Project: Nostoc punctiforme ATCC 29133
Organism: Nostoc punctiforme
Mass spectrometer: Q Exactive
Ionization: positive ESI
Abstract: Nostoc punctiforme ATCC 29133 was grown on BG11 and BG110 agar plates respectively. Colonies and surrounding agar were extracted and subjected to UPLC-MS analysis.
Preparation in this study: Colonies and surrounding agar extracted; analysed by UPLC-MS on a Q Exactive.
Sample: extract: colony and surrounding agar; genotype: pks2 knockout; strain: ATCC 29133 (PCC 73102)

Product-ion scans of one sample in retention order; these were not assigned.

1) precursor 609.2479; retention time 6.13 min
strong (>30%): 463.180 577.223 609.247
medium (5-30%): 464.183 578.228
weak (<5%): 70.066 78.935 120.081 194.068 224.836 287.072 337.703 355.072 407.150 455.326 493.190 577.142

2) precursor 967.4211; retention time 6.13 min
strong (>30%): 495.205
medium (5-30%): 463.178 496.209
weak (<5%): 130.962 459.725 464.182 625.987 775.734 860.902 879.548

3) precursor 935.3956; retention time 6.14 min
strong (>30%): 463.179 495.205
medium (5-30%): 464.183 496.205
weak (<5%): 83.878 141.098 226.107 290.678 582.552 758.407 807.694 847.847

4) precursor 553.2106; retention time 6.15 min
strong (>30%): 553.211
medium (5-30%): 112.051 495.206
weak (<5%): 107.063 111.009 136.063 138.066 141.056 156.077 194.251 258.873 287.146 305.252 375.225 407.150 467.382 487.995 521.183

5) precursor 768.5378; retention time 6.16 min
strong (>30%): 102.092 768.538
medium (5-30%): 184.170 201.180 254.256 261.127 309.895 334.206 385.270 421.320 463.178 467.348 495.205 701.544

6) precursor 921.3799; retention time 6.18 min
strong (>30%): 463.178 481.190
medium (5-30%): 464.181 482.195
weak (<5%): 91.995 125.006 164.813 224.958 377.725 481.132 774.134

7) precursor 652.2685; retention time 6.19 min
strong (>30%): 194.067 254.089
medium (5-30%): 210.063 236.079 255.092 286.114 287.098
weak (<5%): 81.034 101.060 195.071 218.996 258.120 269.087 416.143 463.177 481.189 533.232

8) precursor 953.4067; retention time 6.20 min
strong (>30%): 481.190 495.205
medium (5-30%): 463.179 482.194 496.208
weak (<5%): 378.041 383.218 454.102 464.181 508.120 755.956 832.296

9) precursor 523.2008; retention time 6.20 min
strong (>30%): 485.359 486.362 523.200
weak (<5%): 67.047 70.066 72.082 101.061 102.092 155.082 157.061 185.038 445.389 485.295 487.359 505.188

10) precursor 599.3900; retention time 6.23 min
strong (>30%): 485.359 486.362
medium (5-30%): 92.041 102.092 127.073 128.083 140.068 216.051 216.124 233.095 302.197 463.178 464.182 599.390
weak (<5%): 111.044 155.071 175.055 184.170

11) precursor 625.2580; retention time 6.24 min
strong (>30%): 227.078 389.131
medium (5-30%): 101.060 102.055 113.047 141.055 155.070 209.068 259.103 287.099 371.121 479.146
weak (<5%): 173.081 228.079 369.821 390.136 471.184 481.195

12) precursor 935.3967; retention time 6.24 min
strong (>30%): 463.179 495.205
medium (5-30%): 464.181 496.208
weak (<5%): 92.048

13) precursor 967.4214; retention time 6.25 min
strong (>30%): 495.205
medium (5-30%): 463.179 496.208
weak (<5%): 464.182

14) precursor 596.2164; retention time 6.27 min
strong (>30%): 122.082 463.179 596.218
medium (5-30%): 92.048 123.085 124.087 407.153 495.205
weak (<5%): 72.081 115.998 129.102 140.169 325.863 379.766 481.774

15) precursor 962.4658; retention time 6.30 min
strong (>30%): 101.060 141.055 155.070 173.081 183.065 187.097 205.107 229.119
medium (5-30%): 75.045 81.034 95.050 109.029 111.044 153.054 191.091 201.076 219.087 523.201

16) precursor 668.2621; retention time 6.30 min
strong (>30%): 226.057 252.073 270.084
medium (5-30%): 175.071 194.068 208.047 227.059 253.079 271.087 302.110 463.179 495.204
weak (<5%): 74.061 81.034 92.048 101.060 234.063 496.207

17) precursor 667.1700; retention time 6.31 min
strong (>30%): 194.068 226.057 252.073 270.083
medium (5-30%): 74.061 175.072 253.081 302.108 463.181 495.203
weak (<5%): 129.102 153.066 208.048 241.081 344.039 464.180 496.209 603.734

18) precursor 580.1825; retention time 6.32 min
strong (>30%): 140.068 495.205
medium (5-30%): 381.214 463.179 496.207
weak (<5%): 70.066 72.082 81.034 86.097 101.061 112.052 116.071 122.082 129.103 173.081 296.257 464.182 498.706

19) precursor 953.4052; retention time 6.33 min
strong (>30%): 481.190 495.205
medium (5-30%): 92.041 463.179 496.208
weak (<5%): 189.883 250.227 252.131 341.179 786.919

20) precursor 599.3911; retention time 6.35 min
strong (>30%): 102.092 216.123 485.358 599.393
medium (5-30%): 70.066 127.073 140.068 155.070 184.170 298.201 385.270 463.176 464.181 486.360
weak (<5%): 160.088 216.063 302.195 450.973

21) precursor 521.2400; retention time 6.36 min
strong (>30%): 155.082
medium (5-30%): 81.034 101.060 137.071 141.055 156.085 173.081 485.359
weak (<5%): 72.082 85.029 86.097 92.048 95.050 99.045 109.029 111.044 113.060 486.364

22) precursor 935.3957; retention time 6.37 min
strong (>30%): 463.179 495.205
medium (5-30%): 92.040 442.201 789.930 890.138

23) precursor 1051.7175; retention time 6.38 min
strong (>30%): 102.092 1051.719
medium (5-30%): 92.048 385.269 467.349 498.968 499.988 668.444 750.529 751.511 868.550
weak (<5%): 123.117 181.096 184.169

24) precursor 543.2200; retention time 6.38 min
strong (>30%): 102.092 526.362 543.216
medium (5-30%): 86.097 375.765
weak (<5%): 70.066 72.082 84.081 86.868 115.087 121.001 123.117 174.939 244.166 310.027 334.727 385.271 522.606

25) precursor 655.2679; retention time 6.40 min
strong (>30%): 181.061 225.063 239.078 257.088 270.072 401.131
medium (5-30%): 92.041 101.060 155.070 173.081 197.068 198.088 199.072 223.083 226.083 402.132 419.141 463.179

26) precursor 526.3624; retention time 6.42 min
strong (>30%): 102.092 526.362
medium (5-30%): 123.117 184.170 202.107 334.728 375.767 376.268 385.270
weak (<5%): 84.081 103.096 128.107 284.187 302.197 376.770 393.298 434.779 485.286

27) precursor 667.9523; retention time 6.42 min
strong (>30%): 102.092 667.951
medium (5-30%): 226.057 385.271 463.177 464.182 476.314 476.818 517.354 517.860
weak (<5%): 123.117 184.170 270.084 302.111 316.212 375.769 467.349 485.286

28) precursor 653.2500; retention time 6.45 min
strong (>30%): 167.045 199.072 243.072 269.089 270.071 287.099
medium (5-30%): 86.097 92.041 101.060 124.040 141.055 173.082 185.067 211.046 218.812 254.088 288.100 463.174

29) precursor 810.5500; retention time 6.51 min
strong (>30%): 810.546
medium (5-30%): 385.272 427.275
weak (<5%): 144.103 157.096 204.130 248.010 313.915 440.919 509.362 600.887 755.746

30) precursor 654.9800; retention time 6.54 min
strong (>30%): 243.072 287.099 288.102
medium (5-30%): 81.034 92.048 101.060 109.029 110.072 129.103 141.054 185.067 197.031 211.046 244.076 269.089 270.093 289.104 358.173

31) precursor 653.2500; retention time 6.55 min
strong (>30%): 243.073 269.088 287.099
medium (5-30%): 101.060 155.071 173.081 185.067 197.031 211.046 237.063 288.103
weak (<5%): 81.034 99.045 109.029 141.055 244.077 251.078 270.091

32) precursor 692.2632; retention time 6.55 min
strong (>30%): 246.062 264.073
medium (5-30%): 101.060 141.055 155.071 194.068 265.076 272.078 290.089 308.099 326.109 426.126
weak (<5%): 81.034 173.081 247.066 262.094 280.104 488.160

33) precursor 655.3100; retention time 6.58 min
strong (>30%): 211.046 243.073 269.088 270.092 287.099 288.103
medium (5-30%): 81.034 86.097 101.060 110.072 141.055 155.070 185.067 197.030 212.050 244.075 289.103 358.171

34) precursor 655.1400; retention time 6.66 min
strong (>30%): 211.047 243.073 269.088 287.099 288.103
medium (5-30%): 81.034 101.060 141.055 155.070 173.081 185.067 197.031 212.050 237.062 244.077 251.078 270.094 289.105

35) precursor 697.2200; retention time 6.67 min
strong (>30%): 287.099 665.190
medium (5-30%): 130.066 211.047 243.073 269.091 278.241 473.109 515.244 666.192
weak (<5%): 69.003

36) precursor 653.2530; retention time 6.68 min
strong (>30%): 243.073 269.088 287.099
medium (5-30%): 101.060 141.055 155.070 173.081 185.067 197.031 211.046 237.062 288.103
weak (<5%): 81.034 99.045 109.029 244.077 251.077 270.094

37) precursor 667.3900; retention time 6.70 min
strong (>30%): 316.212
medium (5-30%): 102.092 317.215
weak (<5%): 70.066 72.082 86.097 89.070 123.117 129.102 234.194 272.722 275.729 302.250 556.255 562.545

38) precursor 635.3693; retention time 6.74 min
strong (>30%): 599.391 600.394
medium (5-30%): 86.097 102.092 216.123 298.202 385.270
weak (<5%): 72.082 84.082 123.117 184.170 217.128 299.205 302.197 386.274 416.230 467.349 598.174

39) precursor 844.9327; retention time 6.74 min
strong (>30%): 317.146 542.257
medium (5-30%): 169.098 185.092 220.094 226.119 318.149 323.170 324.156 341.184 424.219 543.261 549.269 592.308 765.378 806.450 824.454 825.454

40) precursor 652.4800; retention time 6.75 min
strong (>30%): 243.072 269.088 287.099
medium (5-30%): 86.097 101.060 110.072 141.055 173.081 185.067 197.031 211.046 237.062
weak (<5%): 70.066 72.082 84.082 92.047 113.060 155.070

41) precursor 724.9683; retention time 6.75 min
strong (>30%): 102.092 216.123 724.966
medium (5-30%): 123.117 275.160 298.200 476.314 485.286 517.358 574.372 617.915 618.407 618.913
weak (<5%): 108.006 135.010

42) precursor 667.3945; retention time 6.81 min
strong (>30%): 316.212
medium (5-30%): 102.092 317.215
weak (<5%): 123.117 184.170

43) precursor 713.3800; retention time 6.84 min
strong (>30%): 599.391 600.396
medium (5-30%): 102.092 216.124
weak (<5%): 70.066 72.082 86.097 129.103 136.062 138.112 273.767 298.201 302.198 371.828 396.696 671.415

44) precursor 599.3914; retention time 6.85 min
strong (>30%): 102.092 216.123 599.391
medium (5-30%): 123.117 184.170 217.127 298.202 302.196 385.270 416.228
weak (<5%): 84.081 103.095 128.107 166.159 202.107 299.205 386.272 467.347

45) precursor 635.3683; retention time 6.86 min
strong (>30%): 599.391 600.394
medium (5-30%): 102.092 216.123 298.202 385.270
weak (<5%): 70.066 84.082 86.097 123.117 184.170 217.127 302.196 416.229 467.351

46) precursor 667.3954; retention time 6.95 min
strong (>30%): 316.212
medium (5-30%): 102.092 317.216
weak (<5%): 123.117 184.170

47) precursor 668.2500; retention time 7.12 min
strong (>30%): 284.088 302.098
medium (5-30%): 226.046 258.072 303.102
weak (<5%): 101.060 141.055 155.071 173.081 200.067 212.031 252.063 270.073 285.090

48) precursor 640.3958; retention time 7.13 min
strong (>30%): 216.123 391.745 533.334 640.396
medium (5-30%): 123.117 202.108 217.126 284.684 298.201 325.721 392.245 426.774 432.784 433.284 485.286 499.305 533.833 534.338

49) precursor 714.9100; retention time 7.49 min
strong (>30%): 216.123 298.201
medium (5-30%): 123.117 217.127 299.205 499.302 500.305 510.221
weak (<5%): 159.065 166.160 227.102 231.098 242.139 255.098 300.210 356.145 501.306 581.260

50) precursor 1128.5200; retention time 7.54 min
strong (>30%): 358.173
medium (5-30%): 86.097 92.048 212.102 327.131 429.210 456.136 474.151 475.134 587.234 650.798 961.227

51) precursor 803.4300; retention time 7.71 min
strong (>30%): 759.436 760.444
medium (5-30%): 120.081 711.416 723.407 731.451 741.427 803.437
weak (<5%): 129.102 136.076 175.118 246.881 284.126 308.197 343.161 351.333 397.207 563.038

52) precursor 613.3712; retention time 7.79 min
strong (>30%): 198.149 216.123
medium (5-30%): 86.097 199.153 613.366
weak (<5%): 70.066 72.082 100.076 123.117 159.066 217.127 399.249

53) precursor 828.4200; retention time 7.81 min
strong (>30%): 358.172
medium (5-30%): 327.130 359.174 400.208 429.210
weak (<5%): 120.081 129.103 147.077 155.082 204.100 212.103 226.119 317.803 340.159 430.217 722.668 760.545 828.418

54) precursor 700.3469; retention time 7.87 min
strong (>30%): 559.778 560.280 607.322
medium (5-30%): 120.081 129.103 175.119 213.088 328.114 399.153 451.233 512.236 550.776 560.780 608.328
weak (<5%): 116.071 230.114 231.099 329.117

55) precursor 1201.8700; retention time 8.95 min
strong (>30%): 86.097 215.139 226.119 309.156
medium (5-30%): 169.098 183.150 199.108 227.102 323.172 323.208 327.167 337.224 339.201 351.203 365.219 436.256 441.235 452.215

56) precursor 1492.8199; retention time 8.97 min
strong (>30%): 215.139 226.119
medium (5-30%): 183.149 199.108 227.102 309.156 323.172 327.166 337.224 339.203 351.202 365.220 436.256 441.236 452.215 537.307 565.299 786.452

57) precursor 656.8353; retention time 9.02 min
strong (>30%): 130.087 339.185
medium (5-30%): 120.081 128.107 136.076 156.102 186.106 230.096 280.112 285.155 293.150 340.189 420.225 432.242 448.220 450.254 537.286 560.270

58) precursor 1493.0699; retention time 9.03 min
strong (>30%): 215.139 226.118
medium (5-30%): 199.108 216.142 227.103 309.156 323.172 323.208 327.168 337.224 339.203 351.204 365.218 436.257 441.238 452.215 565.297 786.447

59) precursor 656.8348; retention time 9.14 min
strong (>30%): 130.087 339.185
medium (5-30%): 128.107 136.076 156.102 186.106 230.096 280.111 285.156 293.150 340.188 373.172 420.224 432.244 448.219 450.254 494.245 537.288

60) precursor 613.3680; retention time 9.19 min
strong (>30%): 102.092 312.181 613.370
medium (5-30%): 103.095 184.170 313.183 430.207 481.327
weak (<5%): 70.066 84.081 86.097 120.081 123.117 128.107 138.128 180.138 298.166 482.332

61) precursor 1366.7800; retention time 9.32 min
strong (>30%): 120.081 229.155
medium (5-30%): 110.072 129.102 183.149 211.144 230.158 249.124 275.124 478.215 506.211 643.267 780.323 910.547 917.382 928.552 1138.700 1139.705

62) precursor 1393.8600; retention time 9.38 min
strong (>30%): 183.150 229.155
medium (5-30%): 120.081 129.102 211.145 230.158 277.119 882.556 910.536 928.550 1018.038 1138.703 1139.705
weak (<5%): 914.432 1006.072 1140.689 1285.762 1304.320

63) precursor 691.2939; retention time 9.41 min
strong (>30%): 325.116 357.142
medium (5-30%): 86.097 281.126 326.118 358.146
weak (<5%): 70.066 72.082 120.081 299.139 554.143 645.008

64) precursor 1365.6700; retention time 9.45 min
strong (>30%): 110.072 120.081 229.155
medium (5-30%): 129.103 159.091 183.150 211.144 230.158 275.125 394.172 506.212 643.268 780.324 911.534 928.566 1138.679 1139.690 1205.930

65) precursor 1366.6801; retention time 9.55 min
strong (>30%): 110.072 120.081 229.155
medium (5-30%): 183.149 211.145 230.158 275.126 341.153 506.212 643.271 780.325 882.564 917.390 928.557 1019.498 1138.677 1139.706 1324.239

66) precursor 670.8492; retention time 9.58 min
strong (>30%): 130.087 156.139 184.134 339.185
medium (5-30%): 136.076 186.106 280.112 285.156 293.150 340.188 383.174 420.225 432.244 448.220 450.254 519.276 537.285 538.288

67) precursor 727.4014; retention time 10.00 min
strong (>30%): 216.123 312.181
medium (5-30%): 81.071 213.113 217.126 313.184 727.402
weak (<5%): 70.066 72.082 86.097 115.040 123.118 159.066 180.138 214.116 242.138 298.202

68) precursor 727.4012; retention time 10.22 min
strong (>30%): 216.123 312.181
medium (5-30%): 123.117 180.139 217.127 313.184 513.281 727.401
weak (<5%): 81.071 86.097 122.097 138.128 159.065 242.139 298.200 430.207 514.284 595.360

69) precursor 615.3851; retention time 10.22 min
strong (>30%): 102.092 615.385
medium (5-30%): 123.117 184.169 232.118
weak (<5%): 84.081 86.097 92.048 100.076 103.095 128.107 216.123 456.320

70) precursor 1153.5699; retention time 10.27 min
strong (>30%): 1153.577
medium (5-30%): 86.097 92.048 120.081 837.009
weak (<5%): 102.951 118.012 153.867 162.132 185.058 201.097 363.079 532.411 712.037 815.295 1147.603

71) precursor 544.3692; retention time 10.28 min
strong (>30%): 257.186
medium (5-30%): 84.081 171.113 183.138 199.108 258.189 344.218
weak (<5%): 86.097 89.060 116.071 128.107 133.086 139.112 146.118 156.101 243.134 336.191 345.220

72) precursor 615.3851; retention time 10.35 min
strong (>30%): 102.092 615.386
medium (5-30%): 123.117 184.170 200.165 314.196
weak (<5%): 84.081 86.097 100.076 103.095 128.107 138.128 258.134 270.170 289.188 315.200 401.265

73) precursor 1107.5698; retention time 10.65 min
strong (>30%): 531.279 599.281 1107.571
medium (5-30%): 86.097 532.286 600.284
weak (<5%): 144.960 167.161 176.096 219.137 275.175 294.749 472.252

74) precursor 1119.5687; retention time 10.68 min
strong (>30%): 1119.572
medium (5-30%): 543.279 599.282
weak (<5%): 86.097 120.081 141.019 291.110 412.040 538.984 544.284 548.454 590.829 600.287 798.895 962.488 1005.937 1107.662
